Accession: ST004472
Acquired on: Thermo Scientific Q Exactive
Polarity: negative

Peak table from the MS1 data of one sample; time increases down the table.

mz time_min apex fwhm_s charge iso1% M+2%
196.994 9.59 1.4e5 16 - - -
304.060 9.59 1.1e5 8 - - -
215.065 9.59 8.1e4 10 - - -
254.089 9.59 8.0e4 10 - - -
119.947 9.59 2.7e5 5 - - -
95.980 9.60 1.2e5 14 - - -
261.181 9.61 6.1e5 12 1 18 -
131.139 9.61 2.6e5 14 - - -
213.093 9.61 1.9e5 16 - - -
209.949 9.61 1.6e5 9 - - -
75.008 9.61 5.7e5 2 - - -
221.989 9.61 4.7e5 15 1 4 -
299.137 9.61 1.1e5 10 - - -
294.179 9.62 2.6e5 63 - - -
122.033 9.62 1.9e5 286 - - -
205.049 9.62 1.2e5 9 - - -
190.051 9.62 8.7e4 42 - - -
131.042 9.63 2.6e5 14 - - -
106.041 9.63 2.6e5 1 - - -
85.029 9.63 1.0e5 70 - - -
227.079 9.63 1.0e5 12 - - -
71.013 9.63 9.8e4 3 - - -
85.999 9.64 3.9e5 2 - - -
188.045 9.64 2.0e5 11 - - -
113.060 9.64 1.2e5 22 - - -
284.167 9.64 1.2e5 11 - - -
252.082 9.64 9.8e4 9 - - -
268.122 9.65 4.4e5 21 - - -
172.957 9.65 2.8e5 15 - - -
159.029 9.65 6.8e5 13 1 8 -
199.170 9.65 2.0e5 233 - - -
131.043 9.65 1.9e5 6 - - -
130.131 9.65 1.7e5 3 - - -
92.928 9.65 1.4e5 10 - - -
267.090 9.65 1.3e5 85 - - -
121.944 9.65 1.0e5 10 - - -
75.008 9.66 5.7e5 3 - - -
157.123 9.66 4.6e5 349 - - -
173.004 9.66 1.7e5 12 - - -
228.064 9.66 1.6e5 17 - - -
95.980 9.66 1.1e5 6 - - -
130.117 9.66 9.5e4 7 - - -
119.947 9.66 3.0e5 4 - - -
92.034 9.66 1.5e5 30 - - -
236.105 9.66 1.1e5 50 - - -
166.983 9.66 1.0e5 19 - - -
235.072 9.67 8.9e4 25 - - -
76.970 9.68 2.5e5 9 - - -
215.014 9.68 1.1e5 51 - - -
324.050 9.68 1.1e5 10 - - -
115.040 9.68 3.8e5 21 1 5 -
265.074 9.68 1.9e5 188 - - -
75.008 9.70 5.7e5 3 - - -
283.264 9.70 4.6e5 224 - - -
145.050 9.70 9.5e4 14 - - -
87.009 9.70 1.4e5 35 - - -
235.953 9.70 1.4e5 14 - - -
121.014 9.70 1.3e5 50 - - -
208.934 9.70 1.1e5 10 - - -
181.966 9.71 1.8e5 2 - - -
208.984 9.71 5.6e5 2 - - -
310.996 9.71 8.2e4 3 - - -
106.041 9.72 2.0e5 1 - - -
101.061 9.73 3.3e5 23 1 6 -
135.030 9.73 2.0e5 25 - - -
256.236 9.73 1.5e5 200 - - -
272.999 9.73 1.3e5 9 - - -
286.978 9.73 1.1e5 9 - - -
75.008 9.74 5.7e5 2 1 3 -
624.065 9.74 1.9e5 5 - - -
216.087 9.74 8.2e4 7 - - -
71.013 9.75 9.2e4 34 - - -
125.007 9.75 5.7e5 6 - - -
206.010 9.75 3.2e5 7 - - -
129.056 9.75 2.6e5 214 - - -
106.981 9.75 1.7e5 3 - - -
749.080 9.75 9.4e4 4 - - -
277.083 9.76 3.3e5 7 1 10 -
125.004 9.76 3.2e5 4 - - -
81.953 9.76 1.1e5 6 - - -
150.022 9.78 1.9e5 5 - - -
771.061 9.78 9.0e4 5 - - -
499.050 9.78 3.6e5 5 - - -
521.032 9.78 2.4e5 7 - - -
309.039 9.79 2.7e5 7 1 12 -
159.066 9.79 9.6e4 13 - - -
297.972 9.79 9.3e4 8 - - -
524.656 9.79 8.2e4 1 2 35 -
646.047 9.79 1.1e5 6 - - -
221.104 9.79 8.4e4 112 - - -
164.058 9.79 7.9e4 14 - - -
115.040 9.80 3.5e5 2 1 8 -
187.002 9.80 1.2e5 8 - - -
396.018 9.80 1.0e5 4 - - -
106.041 9.81 9.2e4 3 - - -
418.000 9.82 2.0e5 7 - - -
543.014 9.82 1.3e5 6 - - -
164.000 9.82 1.1e5 35 - - -
213.071 9.82 6.9e5 7 - - -
210.061 9.82 1.4e5 6 - - -
310.996 9.82 8.6e4 5 - - -
212.067 9.82 8.3e4 8 - - -
207.051 9.83 2.4e5 7 1 11 -
115.076 9.86 2.9e5 75 - - -
83.025 9.86 3.8e5 33 - - -
219.077 9.87 9.2e4 20 - - -
355.981 9.87 8.9e4 28 - - -
181.966 9.87 1.8e5 28 - - -
141.070 9.88 7.9e4 13 - - -
138.019 9.89 4.5e5 16 - - -
265.082 9.90 3.3e5 7 - - -
173.081 9.91 1.5e5 8 - - -
83.025 9.92 3.6e5 3 - - -
120.020 9.92 9.3e4 35 - - -
119.976 9.93 3.8e5 11 - - -
116.972 9.94 8.2e4 34 - - -
122.975 9.96 1.2e5 29 - - -
101.061 9.98 3.2e5 7 - - -
124.052 9.98 9.6e4 2 - - -
141.070 9.99 8.2e4 19 - - -
83.025 10.00 3.9e5 5 - - -
76.970 10.01 1.6e5 9 - - -
140.963 10.02 7.9e4 9 - - -
137.035 10.02 9.5e4 24 - - -
209.012 10.03 8.6e4 10 - - -
83.025 10.04 3.5e5 2 - - -
101.061 10.05 2.9e5 6 - - -
119.947 10.05 1.9e5 19 - - -
235.953 10.05 1.5e5 33 - - -
282.084 10.06 3.8e5 26 1 16 -
115.040 10.07 3.3e5 2 - - -
224.023 10.09 5.2e5 8 - - -
152.986 10.09 1.2e5 8 - - -
83.025 10.11 3.4e5 4 - - -
209.949 10.12 4.1e5 25 - - -
128.071 10.13 2.1e5 53 - - -
76.970 10.14 1.7e5 2 - - -
278.000 10.14 9.3e4 16 - - -
170.079 10.17 1.5e5 31 - - -
156.066 10.17 1.0e5 75 - - -
131.137 10.19 1.6e5 8 - - -
119.947 10.19 1.4e5 10 - - -
76.970 10.20 1.5e5 4 - - -
131.043 10.20 1.5e5 16 - - -
283.078 10.20 1.3e5 36 - - -
87.009 10.20 1.1e5 2 - - -
131.071 10.20 1.1e5 30 - - -
124.984 10.21 1.4e5 26 - - -
96.045 10.21 2.8e5 3 - - -
130.036 10.22 8.2e4 4 - - -
123.963 10.23 1.0e5 11 - - -
200.023 10.23 7.8e4 31 - - -
87.045 10.24 1.8e5 126 - - -
131.139 10.25 1.4e5 10 - - -
101.061 10.26 3.0e5 9 - - -
124.052 10.26 1.0e5 9 - - -
130.038 10.27 6.5e5 1 - - -
94.030 10.28 2.0e5 4 - - -
147.986 10.28 8.2e4 5 - - -
140.963 10.28 8.1e4 3 - - -
115.076 10.28 2.4e5 3 - - -
166.996 10.28 1.2e5 16 - - -
292.011 10.28 9.0e4 12 - - -
187.861 10.30 3.3e5 1 - - -
160.842 10.30 2.5e5 2 - - -
162.839 10.30 2.4e5 1 - - -
189.858 10.30 2.1e5 1 - - -
232.975 10.30 1.6e5 1 - - -
269.002 10.32 3.2e5 11 - - -
229.991 10.32 2.3e5 28 - - -
115.076 10.33 2.6e5 4 - - -
185.028 10.34 1.8e5 14 1 14 -
148.100 10.36 9.6e4 9 - - -
141.070 10.36 8.9e4 19 - - -
182.009 10.38 4.1e5 18 1 11 -
112.985 10.38 1.4e5 143 - - -
138.019 10.39 5.7e5 88 - - -
247.166 10.39 1.1e5 12 - - -
94.030 10.40 4.0e5 18 1 7 -
101.061 10.40 2.8e5 94 1 8 -
115.076 10.40 2.5e5 3 - - -
147.986 10.43 9.7e4 8 - - -
130.040 10.44 5.7e5 2 - - -
246.046 10.44 2.0e5 25 - - -
148.101 10.44 9.2e4 2 - - -
124.052 10.44 8.7e4 4 - - -
149.047 10.45 4.6e5 51 1 9 -
150.039 10.45 3.6e5 50 - - -
115.076 10.46 2.3e5 3 - - -
130.135 10.46 5.8e5 2 - - -
130.039 10.48 6.8e5 4 - - -
140.962 10.50 9.3e4 2 - - -
141.071 10.51 8.1e4 2 - - -
130.040 10.52 4.5e5 2 - - -
230.046 10.53 2.0e5 40 - - -
130.041 10.54 3.3e5 1 - - -
141.070 10.54 9.6e4 9 - - -
148.102 10.59 9.1e4 7 - - -
124.052 10.59 8.8e4 6 - - -
115.076 10.61 2.4e5 164 - - -
